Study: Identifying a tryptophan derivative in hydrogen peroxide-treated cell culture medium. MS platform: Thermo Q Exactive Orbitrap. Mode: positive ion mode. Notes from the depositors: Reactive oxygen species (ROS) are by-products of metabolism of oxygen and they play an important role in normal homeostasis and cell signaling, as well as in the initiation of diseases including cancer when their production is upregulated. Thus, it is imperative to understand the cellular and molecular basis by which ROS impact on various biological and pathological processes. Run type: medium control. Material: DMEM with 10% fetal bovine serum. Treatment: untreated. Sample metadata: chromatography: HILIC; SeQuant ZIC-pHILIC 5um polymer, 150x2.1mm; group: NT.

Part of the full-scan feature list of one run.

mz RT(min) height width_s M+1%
192.024 7.88 7.0e4 20 -
302.120 7.90 4.1e5 24 13
367.149 7.90 8.5e4 21 -
261.144 7.90 6.3e4 29 -
235.912 7.90 5.6e4 37 -
278.612 7.90 5.1e4 14 -
279.110 7.90 4.8e4 36 -
199.169 7.90 4.6e4 26 -
150.024 7.92 4.0e5 7 -
149.058 7.92 1.2e5 18 -
127.073 7.92 8.8e4 21 -
99.056 7.92 6.9e4 56 -
197.164 7.92 4.5e4 13 -
318.094 7.92 3.4e4 14 -
144.102 7.94 5.6e4 17 -
139.021 7.94 5.0e4 21 -
186.185 7.94 3.7e4 14 -
212.040 7.97 1.7e5 24 -
133.060 7.97 1.6e5 9 -
212.151 7.97 1.6e5 9 -
172.040 7.97 8.4e4 17 -
111.059 7.97 5.6e4 14 -
227.063 7.97 5.2e4 25 -
107.047 7.97 4.8e4 18 -
115.087 7.97 4.7e4 19 -
104.073 7.97 4.0e4 12 -
253.006 7.97 3.7e4 17 -
200.035 8.00 1.3e5 18 -
73.077 8.00 1.0e5 7 -
194.084 8.00 9.8e4 17 -
121.040 8.00 8.6e4 25 -
140.082 8.00 7.2e4 22 -
134.031 8.00 7.2e4 17 -
228.035 8.00 6.7e4 16 -
157.078 8.00 6.3e4 25 -
218.153 8.00 4.9e4 21 -
160.096 8.00 4.5e4 17 -
213.094 8.00 4.4e4 13 -
305.123 8.00 4.3e4 13 -
154.072 8.00 4.2e4 17 -
136.087 8.00 4.1e4 8 -
166.980 8.00 3.7e4 52 -
152.081 8.00 3.7e4 18 -
151.089 8.00 3.6e4 14 -
107.066 8.03 3.3e5 14 -
140.044 8.03 2.7e5 13 -
87.027 8.03 2.3e5 15 -
194.022 8.03 1.8e5 17 -
118.065 8.03 1.8e5 18 -
91.040 8.03 1.4e5 16 -
105.050 8.03 9.7e4 15 -
178.054 8.03 6.1e4 14 -
211.926 8.03 4.9e4 19 -
270.057 8.03 4.7e4 10 -
104.034 8.03 4.4e4 12 -
114.055 8.03 3.6e4 33 -
130.065 8.03 3.6e4 18 -
243.052 8.05 2.6e5 17 15
157.071 8.05 2.6e5 15 -
159.091 8.05 2.2e5 17 15
184.071 8.05 1.4e5 22 -
409.186 8.05 1.2e5 13 -
88.061 8.05 8.2e4 14 -
170.060 8.05 8.0e4 14 -
416.184 8.05 7.5e4 17 -
361.145 8.05 7.5e4 17 -
157.064 8.05 6.4e4 15 -
272.125 8.05 5.9e4 13 -
212.262 8.05 4.2e4 13 -
190.077 8.05 3.9e4 13 -
146.060 8.07 3.5e5 18 9
133.059 8.07 1.5e5 11 -
138.078 8.07 9.6e4 15 -
367.159 8.07 7.4e4 14 -
235.079 8.07 7.0e4 55 -
93.045 8.07 5.1e4 19 -
108.060 8.07 5.0e4 15 -
198.196 8.09 2.2e5 37 -
205.149 8.09 1.7e5 13 12
144.081 8.09 1.7e5 17 -
188.117 8.09 1.0e5 14 18
193.094 8.09 8.2e4 72 -
206.094 8.09 8.1e4 16 -
234.049 8.09 4.5e4 16 -
149.991 8.09 4.3e4 17 -
156.035 8.12 2.7e5 21 -
249.060 8.12 2.3e5 17 15
132.081 8.12 1.3e5 17 -
164.092 8.12 1.3e5 20 -
157.097 8.12 8.4e4 14 -
139.080 8.12 5.7e4 18 -
70.066 8.12 4.6e4 18 -
276.071 8.12 3.9e4 8 -
410.189 8.12 3.5e4 14 -
232.117 8.14 1.5e5 27 -
157.061 8.14 5.6e4 24 -
236.072 8.14 4.5e4 45 -
128.071 8.14 3.6e4 53 -
150.092 8.20 1.5e5 7 -
156.108 8.20 1.3e5 7 -
88.062 8.20 6.9e4 10 -
188.024 8.20 5.4e4 16 -
120.081 8.22 1.8e5 5 -
98.072 8.22 1.6e5 5 -
122.071 8.22 5.6e4 27 -
269.100 8.22 4.5e4 12 -
212.151 8.24 1.0e5 15 -
144.066 8.24 3.9e4 21 -
222.097 8.29 3.2e5 16 6
138.055 8.29 2.1e5 18 5
200.175 8.29 1.6e5 15 10
173.042 8.31 3.4e4 16 -
186.076 8.33 1.3e5 18 -
145.097 8.33 4.2e4 19 -
267.071 8.36 1.8e5 15 8
266.074 8.36 1.6e5 16 -
187.107 8.36 1.3e5 21 -
188.104 8.36 1.2e5 21 10
123.055 8.36 1.2e5 69 -
260.052 8.36 4.2e4 18 -
488.174 8.36 3.9e4 13 -
206.115 8.38 2.0e5 15 8
189.101 8.38 7.2e4 18 -
114.092 8.41 3.0e5 147 -
221.091 8.41 1.8e5 22 -
194.048 8.41 1.1e5 23 -
144.927 8.41 3.7e4 31 -
237.086 8.43 2.3e5 18 9
86.061 8.43 9.5e4 62 -
137.984 8.43 4.2e4 26 -
128.954 8.45 3.7e5 26 -
257.124 8.45 6.0e4 29 -
141.051 8.45 5.9e4 31 -
120.066 8.45 4.6e4 31 -
224.112 8.45 4.3e4 19 -
278.122 8.45 3.8e4 35 -
221.113 8.45 3.8e4 25 -
217.068 8.47 3.8e5 15 6
203.139 8.47 1.6e5 14 8
217.118 8.47 1.0e5 25 -
212.150 8.47 8.8e4 14 -
81.045 8.47 6.1e4 26 -
105.074 8.47 4.9e4 34 -
100.040 8.47 3.9e4 30 -
182.048 8.54 1.0e5 19 -
148.097 8.57 1.3e5 16 -
120.102 8.57 6.0e4 14 -
198.123 8.59 1.5e5 15 7
255.119 8.61 5.1e4 16 -
190.012 8.63 4.1e5 15 -
124.087 8.63 1.2e5 54 -
218.115 8.63 5.3e4 25 -
146.165 8.63 3.8e4 68 -
325.087 8.66 7.2e4 13 -
337.113 8.66 6.7e4 16 18
135.030 8.66 4.0e4 12 -
212.138 8.68 4.1e4 17 -
175.035 8.68 3.6e4 19 -
221.074 8.68 3.5e4 11 -
73.078 8.70 2.4e5 4 -
72.092 8.70 2.1e5 4 -
269.135 8.70 1.7e5 11 13
288.202 8.70 7.7e4 23 -
202.042 8.70 6.9e4 13 -
237.051 8.70 3.5e4 12 -
174.080 8.70 3.4e4 13 -
127.123 8.72 2.2e5 17 -
257.073 8.72 9.8e4 16 -
84.081 8.72 7.8e4 16 -
152.090 8.72 7.6e4 11 -
124.087 8.74 1.0e5 34 -
215.093 8.74 4.5e4 22 -
373.136 8.74 4.1e4 17 -
118.016 8.77 3.6e5 9 -
72.048 8.77 1.1e5 9 -
117.731 8.77 4.4e4 15 -
260.196 8.77 3.7e4 20 -
211.925 8.77 3.5e4 13 -
95.024 8.79 4.4e5 23 -
118.156 8.79 3.8e5 7 -
140.068 8.79 1.9e5 15 -
196.063 8.79 1.7e5 18 -
72.115 8.79 1.2e5 7 -
117.993 8.79 9.0e4 16 -
118.017 8.79 7.4e4 9 -
118.069 8.79 6.8e4 12 -
118.105 8.79 6.7e4 14 -
118.178 8.79 5.8e4 6 -
118.176 8.79 5.2e4 13 -
124.175 8.79 5.0e4 10 -
124.024 8.79 4.9e4 9 -
212.262 8.79 4.0e4 8 -
279.119 8.79 3.5e4 27 -
212.038 8.81 1.6e5 14 -
124.126 8.81 1.5e5 21 -
329.173 8.81 1.2e5 18 12
301.110 8.81 1.0e5 15 -
390.190 8.81 8.9e4 14 -
130.086 8.81 7.5e4 37 -
119.060 8.81 5.6e4 14 -
